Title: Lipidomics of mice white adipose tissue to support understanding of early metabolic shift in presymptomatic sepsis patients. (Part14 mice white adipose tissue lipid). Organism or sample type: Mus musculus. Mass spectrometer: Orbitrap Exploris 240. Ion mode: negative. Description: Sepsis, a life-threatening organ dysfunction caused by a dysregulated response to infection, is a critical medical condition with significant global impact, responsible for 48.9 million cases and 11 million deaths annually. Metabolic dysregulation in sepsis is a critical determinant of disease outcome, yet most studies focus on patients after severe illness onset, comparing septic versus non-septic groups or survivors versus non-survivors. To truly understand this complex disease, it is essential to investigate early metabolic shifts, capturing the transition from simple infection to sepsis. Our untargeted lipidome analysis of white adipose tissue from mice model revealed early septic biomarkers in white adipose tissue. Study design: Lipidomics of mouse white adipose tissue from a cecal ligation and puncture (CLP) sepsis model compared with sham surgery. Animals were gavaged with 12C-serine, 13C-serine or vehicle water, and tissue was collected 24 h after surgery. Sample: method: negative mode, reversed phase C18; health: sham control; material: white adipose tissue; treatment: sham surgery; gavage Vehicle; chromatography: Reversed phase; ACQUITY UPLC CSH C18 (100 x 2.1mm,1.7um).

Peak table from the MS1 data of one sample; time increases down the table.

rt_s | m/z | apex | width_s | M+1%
244 | 702.429 | 1.3e5 | 3 | -
244 | 491.359 | 1.3e5 | 10 | 50
244 | 452.138 | 1.3e5 | 2 | -
244 | 505.051 | 1.1e6 | 5 | 47
244 | 448.099 | 8.2e5 | 5 | 22
244 | 667.141 | 7.8e5 | 6 | 56
244 | 219.892 | 4.7e5 | 8 | -
244 | 421.226 | 3.5e5 | 5 | 23
244 | 239.949 | 2.8e5 | 20 | -
244 | 283.264 | 2.4e5 | 5 | 18
244 | 231.917 | 1.7e5 | 35 | -
244 | 694.398 | 1.6e5 | 3 | -
244 | 442.110 | 1.5e5 | 5 | -
244 | 679.155 | 1.4e5 | 3 | -
245 | 685.151 | 8.3e5 | 6 | 70
245 | 721.126 | 8.3e5 | 5 | 57
245 | 748.146 | 5.3e5 | 6 | 61
245 | 784.068 | 4.9e5 | 7 | 65
245 | 365.884 | 1.7e5 | 38 | -
246 | 732.155 | 4.5e5 | 4 | -
246 | 733.153 | 3.9e5 | 4 | 31
246 | 774.039 | 2.8e5 | 7 | 61
246 | 947.182 | 1.8e5 | 3 | 65
246 | 755.115 | 1.7e5 | 7 | 71
246 | 746.045 | 1.4e5 | 4 | -
247 | 731.156 | 5.9e5 | 4 | -
247 | 221.025 | 2.5e5 | 54 | -
247 | 645.131 | 1.5e5 | 12 | 64
247 | 922.078 | 1.4e5 | 3 | 69
248 | 510.197 | 1.1e6 | 4 | 30
248 | 521.082 | 8.5e5 | 4 | 46
248 | 828.095 | 6.6e5 | 5 | 71
248 | 593.122 | 5.7e5 | 4 | 61
248 | 480.150 | 5.6e5 | 5 | 29
248 | 719.149 | 5.1e5 | 5 | 62
248 | 298.047 | 4.8e5 | 5 | -
248 | 371.066 | 4.8e5 | 4 | 29
248 | 461.116 | 4.7e5 | 5 | 42
248 | 474.115 | 3.9e5 | 5 | 30
248 | 225.025 | 3.9e5 | 3 | -
248 | 445.085 | 3.8e5 | 7 | 33
248 | 309.280 | 2.1e5 | 4 | 17
248 | 507.121 | 2.1e5 | 10 | 36
248 | 1082.346 | 1.9e5 | 4 | 79
248 | 520.226 | 1.9e5 | 3 | -
248 | 494.202 | 1.8e5 | 5 | 25
248 | 521.236 | 1.6e5 | 5 | -
248 | 471.254 | 1.5e5 | 4 | 31
248 | 299.027 | 1.5e5 | 3 | -
248 | 241.056 | 1.4e5 | 10 | -
248 | 490.179 | 1.3e5 | 4 | -
249 | 224.027 | 5.0e5 | 5 | -
249 | 546.174 | 5.0e5 | 5 | 25
249 | 669.118 | 3.3e5 | 4 | 67
249 | 438.208 | 3.1e5 | 5 | 31
249 | 299.043 | 2.7e5 | 5 | -
249 | 409.205 | 2.5e5 | 3 | -
249 | 530.133 | 1.8e5 | 5 | 36
249 | 500.207 | 1.6e5 | 5 | -
249 | 428.179 | 1.5e5 | 5 | -
249 | 410.211 | 1.5e5 | 5 | -
249 | 745.118 | 1.1e6 | 3 | 75
249 | 820.064 | 7.4e5 | 6 | 53
249 | 550.167 | 1.5e5 | 5 | -
250 | 519.103 | 6.4e5 | 6 | 51
250 | 819.066 | 6.2e5 | 6 | -
250 | 655.068 | 3.8e5 | 3 | 61
250 | 723.148 | 1.9e5 | 5 | -
251 | 768.109 | 7.0e5 | 4 | 60
251 | 667.195 | 2.3e5 | 3 | 56
251 | 859.111 | 1.9e5 | 4 | 62
251 | 1012.332 | 1.5e5 | 3 | 68
251 | 783.089 | 1.3e5 | 3 | -
251 | 781.092 | 1.3e5 | 4 | -
251 | 752.047 | 1.1e6 | 3 | 39
251 | 772.135 | 2.3e5 | 4 | 59
251 | 711.161 | 2.3e5 | 4 | 57
251 | 844.035 | 1.9e5 | 4 | 84
251 | 756.081 | 1.9e5 | 4 | 54
251 | 771.058 | 1.7e5 | 3 | 46
251 | 754.081 | 1.7e5 | 6 | 67
251 | 1290.262 | 1.5e5 | 2 | 81
252 | 740.021 | 5.7e5 | 4 | 53
252 | 738.022 | 5.0e5 | 4 | 53
252 | 744.048 | 4.3e5 | 6 | 63
252 | 725.121 | 3.7e5 | 6 | 50
253 | 734.018 | 2.4e5 | 6 | 60
257 | 818.066 | 1.1e6 | 5 | 74
257 | 799.141 | 1.0e6 | 5 | 67
257 | 808.037 | 9.9e5 | 5 | 67
257 | 828.095 | 3.6e5 | 5 | 80
257 | 846.009 | 1.5e5 | 3 | 55
257 | 810.035 | 1.1e6 | 5 | 62
259 | 844.036 | 2.5e5 | 3 | 56
259 | 341.049 | 2.2e5 | 34 | -
260 | 834.005 | 3.9e5 | 5 | 74
260 | 815.081 | 1.8e5 | 5 | 74
263 | 789.144 | 4.2e5 | 8 | 72
263 | 940.089 | 3.4e5 | 7 | 59
263 | 798.128 | 3.3e5 | 8 | -
